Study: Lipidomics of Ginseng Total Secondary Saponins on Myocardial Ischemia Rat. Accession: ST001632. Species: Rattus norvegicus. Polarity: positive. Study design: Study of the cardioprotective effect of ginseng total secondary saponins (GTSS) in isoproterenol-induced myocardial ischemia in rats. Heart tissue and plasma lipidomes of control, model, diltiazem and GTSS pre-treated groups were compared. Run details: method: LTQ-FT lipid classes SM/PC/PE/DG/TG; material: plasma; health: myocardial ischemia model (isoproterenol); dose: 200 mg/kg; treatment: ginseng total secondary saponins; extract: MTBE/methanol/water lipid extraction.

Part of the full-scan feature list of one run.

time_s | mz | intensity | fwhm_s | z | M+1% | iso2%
618 | 793.598 | 1.9e4 | 6 | - | - | -
618 | 420.259 | 3.7e4 | 11 | - | - | -
619 | 749.447 | 2.8e4 | 6 | - | - | -
620 | 538.423 | 7.2e4 | 6 | 1 | 29 | -
620 | 560.405 | 3.6e4 | 5 | - | - | -
620 | 604.434 | 2.0e4 | 4 | - | - | -
622 | 701.493 | 1.4e5 | 8 | 1 | 41 | -
622 | 814.577 | 9.8e4 | 8 | 1 | 45 | -
622 | 927.661 | 2.0e4 | 8 | - | - | -
622 | 546.353 | 1.8e4 | 8 | - | - | -
623 | 564.439 | 3.5e4 | 5 | - | - | -
623 | 586.421 | 1.6e4 | 4 | - | - | -
624 | 496.376 | 2.3e4 | 5 | - | - | -
625 | 566.418 | 1.4e4 | 5 | - | - | -
630 | 733.453 | 5.0e4 | 4 | - | - | -
634 | 717.458 | 2.2e5 | 6 | 1 | 40 | 11
634 | 738.388 | 1.7e4 | 7 | - | - | -
634 | 590.454 | 1.4e4 | 4 | - | - | -
635 | 471.270 | 1.6e4 | 18 | - | - | -
637 | 637.468 | 1.4e4 | 8 | 2 | 64 | -
638 | 554.176 | 4.7e4 | 8 | 1 | 10 | 33
638 | 425.215 | 2.5e4 | 20 | - | - | -
638 | 448.291 | 1.3e4 | 13 | - | - | -
646 | 992.746 | 1.6e4 | 5 | - | - | -
647 | 580.434 | 8.5e4 | 6 | 1 | 29 | -
647 | 948.719 | 1.8e4 | 8 | - | - | -
647 | 559.418 | 4.1e4 | 7 | - | - | -
648 | 904.693 | 2.0e4 | 9 | 1 | 87 | -
648 | 589.428 | 1.9e4 | 9 | - | - | -
649 | 493.400 | 4.4e4 | 12 | 1 | 32 | -
649 | 463.318 | 1.3e4 | 9 | - | - | -
650 | 606.449 | 7.0e4 | 7 | 1 | 29 | -
650 | 860.667 | 3.0e4 | 6 | - | - | -
650 | 483.416 | 1.7e4 | 11 | - | - | -
652 | 442.389 | 1.5e5 | 12 | - | - | -
652 | 447.345 | 5.6e4 | 8 | - | - | -
652 | 470.420 | 3.2e4 | 10 | - | - | -
652 | 837.622 | 2.3e4 | 7 | - | - | -
653 | 816.641 | 2.8e4 | 6 | 1 | 51 | -
655 | 814.577 | 4.1e4 | 6 | - | - | -
656 | 772.614 | 3.8e4 | 6 | 1 | 37 | -
657 | 809.622 | 7.1e4 | 6 | - | - | -
657 | 524.371 | 4.7e4 | 6 | - | - | -
657 | 443.393 | 4.4e4 | 12 | - | - | -
657 | 792.595 | 3.5e4 | 5 | - | - | -
657 | 697.541 | 3.4e4 | 6 | - | - | -
657 | 496.340 | 1.9e4 | 7 | - | - | -
658 | 420.259 | 3.9e4 | 30 | - | - | -
658 | 403.233 | 3.6e4 | 6 | - | - | -
658 | 702.497 | 3.0e4 | 7 | - | - | -
658 | 632.464 | 2.2e4 | 4 | - | - | -
658 | 559.418 | 1.5e4 | 9 | - | - | -
659 | 684.562 | 4.3e4 | 5 | - | - | -
659 | 728.588 | 3.4e4 | 7 | 1 | 48 | -
659 | 810.536 | 1.8e4 | 18 | - | - | -
660 | 449.338 | 3.0e4 | 5 | - | - | -
660 | 566.455 | 2.9e4 | 6 | - | - | -
660 | 455.296 | 1.9e4 | 9 | - | - | -
660 | 826.617 | 1.7e4 | 9 | - | - | -
660 | 421.263 | 1.3e4 | 8 | - | - | -
661 | 798.588 | 1.0e6 | 6 | 1 | 51 | 14
661 | 803.543 | 7.1e5 | 8 | 1 | 50 | 12
661 | 819.517 | 9.7e4 | 9 | 1 | 56 | -
661 | 459.322 | 9.7e4 | 8 | - | - | -
661 | 408.311 | 9.6e4 | 8 | 1 | 37 | -
661 | 429.240 | 6.4e4 | 9 | 1 | 25 | -
661 | 436.342 | 6.1e4 | 11 | - | - | -
661 | 640.536 | 3.1e4 | 5 | - | - | -
661 | 520.436 | 2.1e4 | 19 | - | - | -
662 | 413.266 | 1.3e5 | 10 | 1 | 29 | -
662 | 728.619 | 7.4e4 | 5 | 1 | 56 | -
662 | 454.293 | 7.1e4 | 9 | - | - | -
663 | 675.676 | 1.8e5 | 5 | 1 | 49 | -
663 | 592.470 | 2.2e4 | 5 | - | - | -
664 | 640.442 | 3.7e4 | 5 | - | - | -
665 | 594.449 | 4.9e4 | 4 | - | - | -
665 | 492.405 | 3.5e4 | 7 | - | - | -
665 | 478.389 | 2.1e4 | 6 | - | - | -
665 | 596.510 | 1.9e4 | 6 | - | - | -
665 | 437.346 | 1.7e4 | 4 | - | - | -
665 | 464.373 | 1.3e4 | 10 | - | - | -
671 | 815.491 | 2.5e4 | 33 | 1 | 47 | -
672 | 512.468 | 1.9e4 | 4 | - | - | -
676 | 598.431 | 5.8e4 | 6 | 1 | 44 | -
676 | 835.521 | 3.7e4 | 4 | 1 | 52 | -
681 | 541.355 | 5.8e4 | 5 | 1 | 35 | -
681 | 490.345 | 4.5e4 | 5 | - | - | -
681 | 425.215 | 2.3e4 | 37 | - | - | -
681 | 560.423 | 1.4e4 | 5 | - | - | -
682 | 574.438 | 1.9e4 | 5 | - | - | -
683 | 608.465 | 1.3e5 | 7 | 1 | 41 | -
685 | 628.195 | 8.9e4 | 7 | 1 | 36 | 24
686 | 634.480 | 3.9e4 | 6 | - | - | -
687 | 553.403 | 2.2e4 | 4 | - | - | -
689 | 454.293 | 1.4e4 | 11 | - | - | -
692 | 419.316 | 1.3e4 | 10 | - | - | -
694 | 801.552 | 9.0e4 | 5 | 1 | 51 | -
694 | 831.574 | 1.6e4 | 9 | - | - | -
698 | 717.553 | 3.8e4 | 7 | 1 | 50 | -
699 | 622.481 | 1.6e4 | 5 | - | - | -
700 | 675.543 | 3.0e5 | 6 | 1 | 39 | 8
700 | 524.371 | 1.8e4 | 8 | - | - | -
702 | 878.570 | 6.9e4 | 4 | - | - | -
702 | 601.465 | 1.8e4 | 8 | - | - | -
703 | 814.577 | 4.0e4 | 6 | 1 | 61 | -
703 | 754.538 | 2.4e4 | 5 | - | - | -
704 | 775.575 | 1.3e5 | 4 | 1 | 40 | -
704 | 626.463 | 6.3e4 | 5 | - | - | -
704 | 524.432 | 1.8e4 | 5 | - | - | -
705 | 701.558 | 2.9e6 | 5 | 1 | 37 | 8
705 | 723.541 | 1.2e5 | 5 | 1 | 50 | -
705 | 778.538 | 1.1e5 | 5 | 1 | 43 | -
706 | 780.553 | 2.0e5 | 5 | 1 | 47 | -
706 | 620.488 | 5.3e4 | 5 | - | - | -
707 | 680.515 | 2.0e4 | 11 | - | - | -
708 | 806.571 | 6.0e4 | 5 | 1 | 60 | -
709 | 854.569 | 7.2e5 | 5 | 1 | 56 | 16
709 | 804.554 | 2.6e5 | 7 | 1 | 48 | -
710 | 900.560 | 4.8e4 | 5 | - | - | -
712 | 754.538 | 1.3e5 | 5 | 1 | 57 | -
715 | 792.596 | 4.2e4 | 13 | - | - | -
715 | 442.389 | 2.4e4 | 6 | - | - | -
716 | 730.538 | 3.6e5 | 5 | 1 | 45 | -
716 | 689.559 | 2.6e5 | 5 | 1 | 35 | -
716 | 428.410 | 1.4e5 | 5 | - | - | -
716 | 792.554 | 1.4e5 | 5 | 1 | 65 | -
717 | 830.569 | 2.6e6 | 5 | 1 | 50 | 12
717 | 876.559 | 1.0e6 | 5 | 1 | 51 | 13
717 | 780.553 | 5.5e5 | 8 | 1 | 53 | 10
717 | 531.408 | 8.8e4 | 4 | - | - | -
717 | 415.284 | 6.4e4 | 5 | - | - | -
719 | 852.560 | 3.9e5 | 6 | 1 | 47 | -
720 | 696.538 | 1.1e5 | 19 | 1 | 55 | -
720 | 806.568 | 5.7e6 | 4 | 1 | 45 | 13
720 | 756.554 | 1.2e6 | 4 | 1 | 44 | 14
720 | 902.576 | 2.3e5 | 5 | 1 | 55 | -
720 | 702.214 | 2.3e5 | 4 | 1 | 39 | -
720 | 403.284 | 1.4e5 | 4 | - | - | -
720 | 719.569 | 1.0e5 | 4 | - | - | -
720 | 809.622 | 1.0e5 | 23 | 1 | 50 | -
723 | 782.568 | 3.1e6 | 4 | 1 | 43 | 10
723 | 768.553 | 3.1e5 | 4 | 1 | 48 | -
723 | 878.576 | 1.0e5 | 5 | - | - | -
723 | 804.551 | 7.8e4 | 4 | - | - | -
723 | 679.511 | 6.2e4 | 22 | - | - | -
725 | 806.506 | 5.4e4 | 10 | - | - | -
726 | 403.284 | 2.4e5 | 7 | 2 | 43 | -
726 | 744.553 | 2.3e5 | 5 | 1 | 53 | -
727 | 806.568 | 8.9e6 | 8 | 1 | 48 | 11
727 | 807.626 | 5.0e4 | 6 | - | - | -
728 | 403.291 | 4.3e4 | 6 | - | - | -
729 | 806.630 | 4.1e4 | 7 | - | - | -
729 | 807.521 | 3.0e4 | 5 | - | - | -
729 | 806.479 | 2.8e4 | 8 | - | - | -
729 | 703.574 | 6.9e6 | 7 | 1 | 39 | 8
730 | 706.538 | 1.3e5 | 4 | - | - | -
731 | 832.585 | 7.4e5 | 4 | 1 | 51 | -
732 | 729.591 | 3.2e5 | 4 | 1 | 44 | -
733 | 732.554 | 3.4e5 | 4 | - | - | -
735 | 782.568 | 1.2e7 | 5 | 1 | 41 | 10
735 | 904.591 | 9.0e5 | 4 | 1 | 58 | 18
737 | 810.591 | 1.4e5 | 12 | - | - | -
738 | 758.568 | 1.2e7 | 7 | 1 | 44 | 10
739 | 808.585 | 9.0e5 | 14 | 1 | 49 | -
740 | 758.502 | 5.8e4 | 6 | - | - | -
740 | 758.626 | 5.7e4 | 6 | - | - | -
740 | 758.655 | 4.4e4 | 10 | - | - | -
743 | 784.584 | 2.8e6 | 5 | 1 | 52 | 11
745 | 746.570 | 1.4e5 | 5 | - | - | -
746 | 796.585 | 6.9e5 | 4 | 1 | 40 | -
746 | 766.574 | 5.5e5 | 4 | 1 | 48 | -
746 | 792.590 | 7.7e4 | 11 | 1 | 61 | -
746 | 768.590 | 9.5e5 | 6 | 1 | 49 | 16
747 | 834.545 | 8.7e4 | 4 | - | - | -
747 | 834.684 | 4.2e4 | 4 | - | - | -
749 | 834.599 | 1.0e7 | 5 | 1 | 49 | 12
749 | 794.606 | 8.4e5 | 4 | 1 | 55 | 12
749 | 772.585 | 7.8e5 | 5 | 1 | 45 | -
749 | 417.300 | 2.8e5 | 5 | 2 | 45 | -
749 | 856.581 | 1.0e5 | 7 | - | - | -
750 | 744.590 | 2.4e5 | 4 | - | - | -
750 | 776.232 | 1.5e5 | 5 | - | - | -
750 | 809.623 | 8.1e4 | 13 | - | - | -
752 | 734.569 | 1.9e6 | 5 | 1 | 43 | 9
752 | 731.606 | 8.0e5 | 5 | 1 | 44 | -
753 | 836.617 | 7.4e5 | 4 | 1 | 52 | -
754 | 760.585 | 3.3e6 | 6 | 1 | 44 | 11
754 | 810.546 | 1.4e5 | 4 | - | - | -
756 | 810.599 | 1.4e7 | 5 | 1 | 47 | 11
756 | 405.300 | 4.1e5 | 5 | 2 | 45 | -
759 | 809.650 | 7.5e4 | 7 | - | - | -
760 | 786.599 | 1.2e7 | 5 | 1 | 44 | 11
761 | 810.662 | 8.5e4 | 9 | - | - | -
763 | 812.616 | 1.4e6 | 9 | 1 | 49 | 15
764 | 824.616 | 2.8e5 | 7 | - | - | -
764 | 720.589 | 2.4e5 | 4 | - | - | -
765 | 794.605 | 1.7e5 | 8 | - | - | -
765 | 774.600 | 1.6e5 | 7 | - | - | -
767 | 746.605 | 6.9e5 | 6 | 1 | 44 | -
767 | 536.165 | 5.0e5 | 6 | 1 | 30 | 17
